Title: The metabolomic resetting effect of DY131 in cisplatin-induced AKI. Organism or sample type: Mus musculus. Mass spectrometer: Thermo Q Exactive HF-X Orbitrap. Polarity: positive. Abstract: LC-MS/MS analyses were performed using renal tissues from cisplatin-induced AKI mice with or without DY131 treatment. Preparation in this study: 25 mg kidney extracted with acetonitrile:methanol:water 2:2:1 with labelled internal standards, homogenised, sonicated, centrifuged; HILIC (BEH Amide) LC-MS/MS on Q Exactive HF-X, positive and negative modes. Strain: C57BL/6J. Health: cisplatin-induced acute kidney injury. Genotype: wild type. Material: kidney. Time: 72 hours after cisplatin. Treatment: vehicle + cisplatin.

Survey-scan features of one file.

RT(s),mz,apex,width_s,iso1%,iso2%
258,234.1,5.9e4,5,-,-
258,265.1,3.4e4,15,-,-
259,162.1,3.5e5,10,-,-
259,167.0,7.5e4,27,-,-
259,176.1,6.0e4,6,-,-
259,218.1,5.1e4,4,-,-
259,156.1,4.6e4,47,-,-
259,82.1,2.7e4,16,-,-
259,323.1,2.5e4,9,-,-
259,272.1,2.5e4,15,-,-
259,322.2,2.4e4,8,-,-
259,240.0,2.0e4,5,-,-
260,184.1,2.8e5,6,-,-
260,259.1,1.1e5,6,-,-
260,216.1,7.9e4,4,-,-
260,164.0,4.5e4,7,-,-
261,570.3,7.1e4,7,-,-
261,546.3,3.4e5,6,34,-
261,355.1,2.4e5,5,-,-
261,263.1,9.0e4,6,-,-
262,782.6,2.0e5,6,-,-
262,232.1,6.5e4,4,-,-
263,303.1,2.4e5,8,-,-
263,385.3,1.6e5,6,-,-
263,267.1,7.0e4,6,-,-
263,645.3,5.5e4,5,-,-
263,91.1,3.8e4,9,-,-
264,621.3,3.6e5,5,35,-
264,254.1,3.3e5,6,-,-
264,154.1,1.6e5,6,-,-
264,603.3,1.6e5,5,-,-
264,226.2,1.5e5,10,-,-
264,638.3,1.2e5,5,-,-
264,202.1,7.9e4,15,-,-
264,95.1,5.9e4,48,-,-
264,659.3,4.1e4,4,-,-
265,145.1,3.5e5,22,-,-
265,162.1,2.9e5,7,-,-
265,132.1,2.7e5,5,-,-
265,143.1,1.3e5,18,-,-
265,270.1,1.1e5,6,-,-
265,643.3,1.1e5,5,-,-
265,117.1,7.7e4,15,-,-
265,288.2,5.4e4,6,-,-
265,522.3,5.3e4,4,-,-
265,310.2,4.2e4,30,-,-
266,196.0,2.9e5,32,-,-
266,159.1,2.0e5,7,-,-
266,90.1,1.9e5,5,-,-
266,248.1,2.9e4,10,-,-
266,179.1,2.6e4,41,-,-
267,339.3,9.3e4,6,-,-
267,227.1,7.4e4,39,-,-
267,235.0,6.7e4,12,-,-
267,505.3,6.1e4,4,-,-
267,173.1,5.3e4,9,-,-
267,187.1,4.5e4,25,-,-
267,314.1,2.5e4,16,-,-
268,304.2,3.5e5,5,-,-
268,548.3,1.1e5,5,-,-
268,256.1,1.0e5,5,-,-
268,421.3,3.8e4,6,-,-
268,419.3,2.3e4,17,-,-
269,337.3,2.5e5,5,22,-
269,597.3,5.9e4,4,-,-
269,508.3,5.7e4,4,-,-
269,240.0,5.5e4,6,-,-
269,230.1,2.9e4,14,-,-
270,806.6,2.6e5,17,-,-
270,85.1,2.5e5,20,-,-
270,792.6,2.4e5,12,46,-
270,139.1,2.1e5,7,-,-
270,190.1,1.5e5,5,-,-
270,524.3,1.3e5,5,-,-
270,784.6,1.1e5,9,-,-
270,759.6,1.0e5,12,-,-
270,783.6,1.0e5,11,-,-
270,760.6,9.7e4,12,-,-
270,252.2,7.6e4,4,-,-
270,810.6,7.4e4,18,-,-
270,288.2,5.6e4,5,-,-
270,818.6,5.1e4,9,-,-
270,809.6,4.1e4,9,-,-
270,262.1,3.8e4,6,-,-
270,234.0,3.8e4,10,-,-
270,734.6,3.6e4,13,-,-
270,236.1,3.5e4,10,-,-
271,313.3,1.2e5,5,-,-
271,81.0,2.8e4,11,-,-
271,133.1,2.0e4,7,-,-
272,302.1,3.1e5,7,-,-
272,498.3,2.7e5,5,26,-
272,318.1,1.5e5,8,16,-
273,758.6,2.3e5,11,-,-
273,782.6,2.2e5,12,-,-
273,807.6,1.4e5,11,73,-
273,621.3,8.4e4,4,-,-
273,786.6,8.0e4,12,-,-
273,834.6,3.6e4,9,-,-
273,248.1,2.4e4,4,-,-
273,378.1,1.8e4,7,-,-
274,601.3,3.7e5,4,31,26
274,496.3,1.4e5,6,-,-
274,623.3,8.0e4,4,-,-
274,581.3,1.1e5,4,-,-
274,237.1,8.3e4,8,-,-
274,339.3,7.5e4,4,-,-
275,244.1,2.4e5,7,12,-
275,204.1,9.1e4,13,-,-
275,318.2,3.9e4,6,-,-
275,260.1,3.6e4,10,-,-
276,238.1,1.4e5,4,-,-
276,264.1,1.2e5,12,-,-
277,555.3,1.5e5,4,-,-
277,313.3,1.1e5,4,-,-
277,96.0,6.3e4,62,-,-
277,241.0,4.8e4,15,-,-
277,183.1,3.2e4,26,-,-
277,228.2,1.9e4,5,-,-
277,386.1,1.7e4,8,-,-
278,231.1,2.4e5,7,-,-
278,224.1,2.4e5,6,-,-
278,83.1,1.7e5,24,-,-
278,246.1,1.2e5,6,-,-
278,191.1,9.3e4,7,-,-
278,326.2,7.3e4,4,-,-
278,330.2,3.7e4,6,-,-
278,198.1,3.5e4,9,-,-
278,211.1,1.5e4,7,-,-
278,216.1,1.2e4,4,-,-
279,148.1,1.0e5,16,-,-
280,203.1,1.3e5,5,-,-
280,256.1,1.2e5,5,26,-
280,201.0,6.4e4,20,-,-
281,129.1,1.9e5,20,-,-
281,168.1,1.1e5,7,-,-
281,623.3,4.2e4,7,-,-
282,139.1,5.0e4,7,-,-
282,625.4,1.9e4,5,-,-
283,318.1,1.2e5,4,-,-
283,283.1,7.1e4,4,-,-
283,320.2,6.1e4,7,-,-
283,256.3,5.0e4,8,-,-
283,289.1,4.7e4,6,-,-
283,95.1,4.4e4,6,-,-
284,107.0,1.9e5,6,-,-
284,131.1,1.7e5,6,-,-
284,294.1,1.6e5,6,-,-
285,149.1,1.2e5,6,-,-
285,91.1,1.1e5,6,-,-
285,388.0,7.6e4,5,-,-
285,80.0,4.5e4,30,-,-
285,621.3,2.6e4,6,-,-
286,155.0,3.2e5,4,-,-
286,196.0,1.5e5,10,-,-
286,226.2,1.2e5,7,-,-
286,251.1,1.1e5,6,-,-
286,266.1,9.9e4,9,-,-
286,187.1,4.8e4,7,-,-
286,213.1,3.8e4,6,-,-
286,254.1,3.7e4,6,-,-
287,229.2,2.8e5,6,-,-
287,175.1,2.1e5,4,-,-
287,146.1,1.8e5,4,-,-
287,219.1,1.5e5,10,-,-
287,159.0,1.3e5,49,-,-
287,163.1,1.3e5,8,-,-
287,288.2,1.2e5,5,-,-
287,252.2,1.0e5,5,-,-
288,193.0,2.8e5,22,-,-
288,347.1,1.1e5,4,-,-
288,186.1,6.1e4,5,-,-
290,228.1,1.4e5,5,-,-
292,220.1,3.8e5,9,-,-
293,190.1,2.4e5,10,-,-
294,257.1,4.1e5,5,-,-
295,117.7,1.3e5,7,-,-
295,155.0,1.3e5,4,-,-
296,176.1,2.3e5,6,-,-
297,199.1,3.9e5,6,-,-
298,247.2,2.9e5,9,-,-
298,274.2,8.8e4,3,-,-
298,162.1,2.5e5,4,-,-
298,232.1,1.9e5,6,-,-
298,254.1,1.8e5,6,-,-
299,202.1,2.0e5,18,-,-
299,98.1,1.9e5,5,-,-
299,271.1,1.4e5,6,-,-
299,331.1,8.6e4,3,-,-
299,72.1,7.6e4,5,-,-
299,255.1,7.2e4,8,-,-
299,115.1,5.5e4,14,-,-
299,380.1,4.6e4,9,-,-
300,250.1,1.6e5,8,-,-
300,266.1,1.1e5,6,-,-
300,298.0,6.5e4,15,-,-
300,293.1,4.0e4,5,-,-
301,228.1,3.4e5,7,-,-
301,231.1,7.5e4,5,-,-
301,195.0,7.2e4,20,-,-
301,80.0,5.0e4,15,-,-
301,375.1,3.0e4,6,-,-
302,183.1,2.7e5,6,-,-
302,256.2,1.0e5,11,-,-
302,177.1,6.1e4,6,-,-
302,256.3,5.1e4,14,-,-
303,307.0,1.8e5,4,-,-
303,269.1,1.2e5,6,-,-
303,239.1,1.1e5,4,-,-
303,201.0,8.7e4,20,-,-
303,159.0,7.6e4,6,-,-
303,175.0,5.3e4,7,-,-
304,291.1,1.6e5,6,-,-
304,241.0,1.6e5,15,16,-
304,200.1,1.2e5,5,-,-
304,268.1,1.1e5,6,-,-
304,298.1,8.2e4,10,-,-
304,200.0,7.5e4,26,-,-
304,139.1,6.1e4,8,-,-
305,234.1,1.9e5,4,-,-
305,237.1,1.5e5,7,25,-
305,216.1,1.1e5,3,-,-
305,361.1,1.1e5,3,-,-
305,146.1,9.5e4,6,-,-
305,194.1,4.8e4,13,-,-
306,245.1,7.6e4,6,-,-
307,189.1,2.0e5,4,-,-
307,180.1,1.0e5,8,-,-
307,341.2,3.4e4,6,-,-
308,111.1,4.1e5,15,-,-
308,122.1,2.6e5,16,-,-
308,236.1,1.8e5,4,-,-
308,175.1,1.5e5,4,-,-
308,204.1,2.9e4,8,-,-
309,285.1,1.1e5,4,-,-
309,125.1,8.3e4,18,-,-
309,96.0,6.7e4,18,-,-
310,212.1,2.0e5,4,17,-
310,215.1,1.0e5,4,-,-
310,158.1,9.1e4,7,-,-
310,339.0,8.1e4,15,-,-
310,288.3,3.6e4,5,-,-
311,260.1,2.2e5,5,-,-
311,169.1,1.4e5,16,-,-
311,140.1,4.8e4,4,-,-
311,194.2,4.0e4,8,-,-
311,142.1,3.3e4,5,-,-
312,101.1,1.9e5,16,-,-
312,217.1,1.2e5,5,-,-
312,227.1,8.8e4,6,-,-
312,261.2,6.7e4,3,-,-
312,239.1,6.5e4,3,-,-
312,306.1,5.5e4,5,-,-
312,309.2,4.9e4,5,-,-
312,225.2,3.7e4,11,-,-
312,255.1,1.7e4,5,-,-
313,153.1,3.4e5,5,-,-
313,320.1,1.1e5,5,-,-
313,274.2,1.1e5,4,-,-
313,279.0,1.1e5,5,-,-
313,359.1,7.0e4,4,-,-
313,361.1,6.4e4,4,-,-
313,129.1,5.7e4,15,-,-
313,434.1,3.9e4,7,-,-
314,260.1,1.1e5,9,-,-
314,209.1,8.2e4,7,-,-
315,207.1,4.7e4,9,-,-
316,414.0,3.2e5,9,-,-
316,314.0,9.5e4,5,-,-
316,582.5,7.9e4,5,-,-
317,395.0,2.7e5,6,-,-
317,878.1,2.6e5,3,-,-
317,1018.1,2.5e5,3,-,-
317,94.0,1.8e5,3,-,-
317,753.1,1.5e5,4,-,-
317,149.0,1.5e5,5,-,-
317,387.0,1.3e5,6,-,-
317,230.0,1.2e5,6,-,-
317,287.0,1.0e5,5,-,-
317,312.1,7.5e4,5,-,-
317,316.0,6.8e4,8,-,-
318,125.6,4.0e5,5,-,-
318,330.0,3.6e5,5,-,-
318,270.0,2.7e5,5,-,-
318,396.0,1.8e5,5,-,-
319,157.1,3.3e5,6,-,-
319,154.0,1.5e5,8,-,-
319,332.5,8.5e4,5,-,-
319,292.0,7.6e4,11,-,-
319,523.0,7.1e4,10,-,-
320,269.1,4.0e5,3,-,-
320,773.1,1.6e5,6,-,-
321,100.1,1.2e5,34,-,-
321,201.0,4.5e4,6,-,-
322,262.0,2.0e5,4,-,-
322,129.1,6.5e4,6,-,-
323,124.1,1.9e5,5,-,-
323,241.1,1.6e5,4,-,-
323,170.1,8.2e4,9,-,-
323,257.1,7.9e4,6,-,-
323,259.1,6.8e4,6,-,-
323,72.1,4.1e5,6,-,-
323,244.1,3.8e5,5,-,-
323,219.0,3.2e5,4,-,-
323,263.1,2.9e5,6,-,-
323,159.1,2.0e5,8,-,-
323,310.1,1.4e5,16,-,-
323,344.0,1.3e5,6,-,-
323,383.1,1.1e5,4,-,-
323,359.1,7.9e4,6,-,-
323,196.0,5.0e4,6,-,-
324,228.1,2.0e5,4,-,-
324,279.0,1.7e5,6,-,-
324,161.1,1.1e5,6,-,-
324,391.1,1.0e5,5,-,-
324,261.1,8.7e4,8,-,-
324,90.1,6.6e4,41,-,-
324,152.1,6.3e4,6,-,-
324,434.1,6.0e4,5,-,-
324,192.1,5.8e4,6,-,-
324,288.3,4.2e4,6,-,-
325,304.2,6.6e4,10,-,-
325,158.1,6.6e4,6,-,-
326,91.1,1.5e5,6,-,-
326,246.1,6.7e4,7,-,-
326,225.1,5.6e4,8,-,-
326,323.1,5.2e4,15,-,-
326,74.1,3.5e4,10,-,-
327,407.2,2.2e5,5,-,-
327,194.2,5.7e4,13,-,-
327,332.0,5.6e4,11,-,-
328,226.1,3.9e5,5,-,-
328,204.9,2.6e5,5,-,-
328,326.2,4.7e4,9,-,-
330,277.1,2.8e5,4,-,-
330,128.1,2.3e5,13,-,-
330,155.1,1.8e5,17,-,-
330,174.1,1.8e5,6,-,-
330,98.1,1.6e5,7,-,-
330,94.1,6.4e4,12,-,-
330,361.1,5.7e4,5,-,-
330,288.3,4.1e4,4,-,-
331,105.1,1.7e5,6,-,-
331,314.9,1.6e5,6,-,-
331,255.1,1.5e5,4,-,-
331,269.1,6.9e4,4,-,-
332,157.1,2.5e5,4,-,-
333,176.1,1.1e5,9,-,-
333,256.3,5.1e4,4,-,-
334,290.0,3.1e5,4,-,-
334,242.1,2.6e5,3,-,-
334,156.0,2.5e5,5,-,-
334,160.9,1.9e5,4,-,-
334,153.0,7.3e4,11,-,-
335,294.9,3.1e5,11,-,-
335,280.9,2.8e5,6,-,-
335,218.9,2.7e5,10,-,-
335,184.9,2.7e5,6,-,-
335,378.8,1.9e5,4,-,-
335,282.9,1.6e5,5,-,-
335,380.8,1.2e5,4,-,-
336,192.9,3.7e5,6,-,-
336,434.9,3.7e5,5,-,-
336,112.9,2.7e5,7,-,-
336,964.7,2.0e5,5,-,-
336,318.9,2.0e5,7,-,-
336,866.7,1.9e5,4,-,-
336,220.9,1.6e5,4,-,-
336,201.9,1.2e5,7,-,-
336,904.6,8.5e4,5,-,-
336,82.0,6.9e4,5,-,-
337,472.8,3.6e5,6,-,-
337,486.8,3.3e5,6,-,-
337,1020.7,3.3e5,4,-,-
337,826.8,3.1e5,3,-,-
337,570.8,3.1e5,5,-,-
337,392.9,3.0e5,8,-,-
337,584.8,2.7e5,5,-,-
337,768.7,2.1e5,5,-,-
337,388.9,1.7e5,6,-,-
337,414.9,1.5e5,6,-,-
337,394.9,8.3e4,8,-,-
337,279.0,7.7e4,12,-,-
337,123.9,6.7e4,7,-,-
338,316.9,3.0e5,7,-,-
338,136.5,2.1e5,5,-,-
338,804.7,1.7e5,6,-,-
338,488.8,1.5e5,6,-,-
338,194.9,9.4e4,5,-,-
338,233.9,9.2e4,8,-,-
339,330.8,2.3e5,7,-,-
339,274.9,1.3e5,8,-,-
339,190.0,9.5e4,4,-,-
340,140.0,1.6e5,15,-,-
340,232.8,7.9e4,5,-,-
340,203.2,6.7e4,4,-,-
341,242.1,4.0e5,4,-,-
341,160.9,3.0e5,9,-,-
341,314.8,2.2e5,4,-,-
342,227.0,9.2e4,4,-,-
